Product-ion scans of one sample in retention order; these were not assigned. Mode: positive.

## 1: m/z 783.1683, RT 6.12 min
783.167	100,
184.073	84,
185.076	23,
86.095	11,
186.078	5,
87.100	4,
146.982	3,
184.121	3,
723.440	3,
359.062	3

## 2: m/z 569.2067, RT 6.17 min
569.209	100,
81.069	84,
187.223	30,
293.107	26

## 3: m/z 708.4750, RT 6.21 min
708.476	100,
384.245	52,
383.241	40,
399.176	9,
309.207	6,
326.244	5,
98.104	5,
269.210	5,
60.044	4,
211.071	4

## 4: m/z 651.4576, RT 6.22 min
651.461	100,
317.173	89,
317.206	57,
109.100	30,
373.236	26,
335.256	18,
373.198	17,
165.084	16,
593.395	15,
580.404	14

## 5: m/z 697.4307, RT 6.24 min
653.439	100,
341.172	14,
186.222	13,
654.443	10,
297.182	8,
313.274	6,
697.423	5,
85.100	3,
653.569	3,
385.160	3

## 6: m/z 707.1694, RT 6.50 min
707.170	100,
223.062	2,
312.264	1,
358.068	1,
433.084	1,
367.247	1,
371.066	1,
162.949	1,
343.358	1,
283.042	1

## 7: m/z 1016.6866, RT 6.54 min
102.091	100,
1016.684	100,
60.044	67,
102.142	10,
101.983	4,
60.074	4,
102.927	4,
101.071	3,
862.759	3

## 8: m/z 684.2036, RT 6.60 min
73.046	100,
221.084	51,
341.018	45,
207.032	34,
281.052	28,
147.065	27,
266.997	15,
355.072	13,
384.957	12,
458.308	10

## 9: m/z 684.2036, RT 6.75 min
341.019	100,
73.046	92,
221.082	62,
281.051	58,
222.087	38,
147.060	38,
484.394	32,
266.999	26,
355.071	19,
354.968	18

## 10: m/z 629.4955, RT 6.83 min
629.497	100,
313.278	13,
150.055	9,
331.191	7,
299.197	6,
93.068	5,
236.146	5,
241.198	2,
391.281	1,
150.086	1

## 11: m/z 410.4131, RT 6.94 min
187.226	100,
186.222	35,
301.693	6

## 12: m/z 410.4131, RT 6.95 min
187.225	100,
186.222	54,
133.846	5,
129.143	5,
404.785	3

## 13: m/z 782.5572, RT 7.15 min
102.091	100,
782.559	99,
60.044	42,
101.070	3,
102.141	3,
359.184	2

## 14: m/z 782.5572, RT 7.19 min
102.091	100,
782.559	68,
60.044	30,
173.094	7,
616.830	6,
101.070	3,
290.144	2

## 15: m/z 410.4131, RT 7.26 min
187.226	100,
57.069	51,
186.221	14,
131.161	10,
155.867	5,
130.853	3,
68.904	2

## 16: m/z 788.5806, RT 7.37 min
102.091	100,
60.044	40,
788.570	18,
103.134	10,
575.502	8,
138.879	5,
186.219	4,
88.076	4,
551.947	3

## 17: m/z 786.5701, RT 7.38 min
313.275	100,
592.505	47,
635.525	46,
165.944	24,
277.218	22,
343.247	18,
658.581	17,
596.565	16,
692.041	12,
786.559	10

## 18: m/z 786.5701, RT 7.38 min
337.272	100,
214.143	40,
60.044	39,
337.306	22,
313.266	20,
313.733	16,
747.397	16,
137.963	10,
337.366	8,
214.169	5

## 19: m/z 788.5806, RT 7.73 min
102.091	100,
60.044	69,
788.573	22,
128.109	4,
60.084	4,
102.138	4

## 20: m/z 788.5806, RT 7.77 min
102.091	100,
60.044	63,
788.572	19,
307.178	17,
267.029	8,
435.479	5,
272.063	4,
697.435	4,
102.129	4,
426.106	3

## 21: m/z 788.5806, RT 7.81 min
102.091	100,
60.043	37,
101.069	8,
458.197	7,
456.201	6,
309.155	5,
753.266	5,
102.129	4,
373.098	4,
737.241	4

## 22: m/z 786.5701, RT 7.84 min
307.157	100,
267.033	50,
266.994	49,
223.060	47,
281.052	45,
221.087	43,
73.045	37,
60.044	36,
179.001	33,
490.356	31

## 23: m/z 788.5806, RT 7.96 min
60.044	100,
102.091	50,
187.225	13,
663.523	7,
61.047	6,
101.069	5,
631.681	4,
575.500	3,
102.119	3,
161.132	2

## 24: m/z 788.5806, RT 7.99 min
102.091	100,
60.044	30,
788.580	13,
575.504	8

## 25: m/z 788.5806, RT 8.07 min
102.091	100,
60.044	65,
788.584	27,
61.047	9,
687.495	4,
60.077	4,
397.377	3,
101.072	3,
666.748	3

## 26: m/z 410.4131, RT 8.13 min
186.222	100,
187.226	66,
130.161	38,
172.005	10

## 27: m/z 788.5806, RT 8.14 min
102.091	100,
60.044	48,
788.575	12,
103.094	5,
726.981	4,
102.129	4

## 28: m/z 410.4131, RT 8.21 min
187.223	100,
186.222	73,
188.226	8

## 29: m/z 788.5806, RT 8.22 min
102.091	100,
60.044	17,
788.575	17,
102.129	13,
332.293	5,
379.333	5,
516.162	3,
436.301	3,
575.500	2,
513.514	2

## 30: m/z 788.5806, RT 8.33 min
60.044	100,
102.091	49,
101.069	17,
88.074	5,
74.096	5,
626.573	4,
69.042	4,
104.070	4,
783.754	3,
87.042	3

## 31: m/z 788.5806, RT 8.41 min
102.091	100,
60.043	21,
788.585	20,
101.070	4,
102.141	2

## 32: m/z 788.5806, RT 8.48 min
102.091	100,
60.044	30,
788.581	16,
575.511	2

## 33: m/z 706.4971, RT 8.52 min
663.453	100,
607.391	54,
664.458	12,
608.392	7,
495.265	7,
551.326	5,
664.629	4,
60.044	4,
664.704	3,
607.324	3

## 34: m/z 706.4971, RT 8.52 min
495.266	100,
551.330	79,
439.206	27,
607.388	16,
383.139	12,
57.069	9,
496.265	6,
552.336	6,
327.078	4,
495.348	4

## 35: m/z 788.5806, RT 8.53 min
102.091	100,
60.044	46,
788.588	18,
575.509	10,
103.093	8,
102.849	3,
102.141	3

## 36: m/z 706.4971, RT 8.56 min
663.454	100,
607.394	34,
551.328	19,
664.460	5,
495.273	5,
44.049	4,
608.393	3,
383.141	3,
665.453	2,
552.328	2

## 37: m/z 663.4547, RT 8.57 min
495.267	100,
439.203	53,
496.269	17,
551.330	16,
383.138	15,
327.129	13,
263.045	9,
57.069	8,
439.104	7,
440.203	6

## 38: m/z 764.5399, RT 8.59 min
102.091	100,
764.539	39,
60.044	32,
101.071	5

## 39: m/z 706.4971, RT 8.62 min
495.267	100,
551.330	37,
439.203	22,
607.388	10,
44.048	8,
496.269	5,
383.140	5,
57.068	4,
60.044	4,
41.037	4

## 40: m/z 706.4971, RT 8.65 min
663.454	100,
706.499	69,
664.460	13,
607.393	13,
495.263	9,
663.799	3,
364.238	3,
608.398	3,
60.043	2,
663.563	2

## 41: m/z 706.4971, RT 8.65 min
495.267	100,
551.330	63,
439.203	36,
552.329	10,
496.270	9,
383.141	8,
607.389	8,
416.363	5,
83.084	5,
497.336	4

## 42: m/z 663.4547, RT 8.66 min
495.268	100,
439.204	58,
133.102	39,
663.464	30,
57.068	19,
551.330	18,
496.276	13,
327.078	10,
383.141	8,
373.153	8

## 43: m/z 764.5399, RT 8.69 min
102.091	100,
60.044	38,
764.539	36,
101.071	3

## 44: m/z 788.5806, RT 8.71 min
102.091	100,
60.044	56,
788.578	12,
102.142	3,
670.821	2

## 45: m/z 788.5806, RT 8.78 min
102.091	100,
60.044	68,
788.581	22,
87.045	4,
102.128	4,
60.082	3,
88.074	2,
467.369	2

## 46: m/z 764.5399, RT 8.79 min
102.091	100,
764.538	54,
60.044	51,
103.093	3,
43.017	3,
102.138	3,
102.931	2

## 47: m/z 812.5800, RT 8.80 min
102.091	100,
60.042	18,
60.079	18,
812.570	18,
101.071	10,
399.253	7,
102.130	4,
367.096	4,
725.600	3

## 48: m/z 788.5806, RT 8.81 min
102.091	100,
60.044	62,
788.579	18,
102.122	6,
60.073	5

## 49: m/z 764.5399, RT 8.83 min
102.091	100,
60.044	65,
764.536	57,
186.224	5,
102.129	5,
150.127	4,
60.074	4

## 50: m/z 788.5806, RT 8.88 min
102.091	100,
60.044	79,
788.583	37,
60.082	2

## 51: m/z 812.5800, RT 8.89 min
60.044	100,
102.091	75,
175.134	12,
565.426	8,
439.377	7,
609.361	6,
297.843	6,
60.072	4,
102.129	4,
600.504	3

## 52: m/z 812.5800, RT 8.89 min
60.043	100,
102.093	63,
311.295	37,
286.245	19,
59.059	12,
501.321	10,
60.072	5,
60.092	3,
102.138	3,
60.082	2

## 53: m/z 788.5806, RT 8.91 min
102.091	100,
60.044	33,
788.579	14,
61.047	3,
575.512	3,
102.141	3

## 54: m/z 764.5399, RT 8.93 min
102.091	100,
764.538	38,
60.044	28,
186.223	12,
102.130	9,
101.070	4,
663.448	3,
607.391	3,
138.125	2

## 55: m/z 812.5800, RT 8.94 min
102.091	100,
60.044	71,
812.580	30,
103.092	12,
102.132	5,
60.004	4,
599.647	3,
60.079	3,
250.972	2,
445.094	2

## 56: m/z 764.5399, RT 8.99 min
102.091	100,
60.044	35,
764.536	25,
607.384	3,
41.966	3,
102.130	3,
664.037	2

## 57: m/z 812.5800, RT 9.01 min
102.091	100,
60.044	60,
499.336	13,
666.426	8,
760.228	4,
60.069	3,
176.154	3,
600.361	3,
60.079	2,
448.314	2

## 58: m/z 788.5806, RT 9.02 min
102.091	100,
60.044	46,
788.580	22,
88.074	3,
101.071	3,
102.140	2

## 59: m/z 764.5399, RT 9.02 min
102.091	100,
764.540	33,
60.044	27,
103.096	13,
60.066	5,
551.495	2,
563.437	2,
552.751	2

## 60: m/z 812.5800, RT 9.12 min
60.044	100,
102.091	14,
311.292	11,
60.083	5,
391.842	2

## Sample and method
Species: Thapsia garganica
Preparation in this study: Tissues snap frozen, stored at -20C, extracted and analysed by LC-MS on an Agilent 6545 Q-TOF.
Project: Thapsia Chemical Defense
Repository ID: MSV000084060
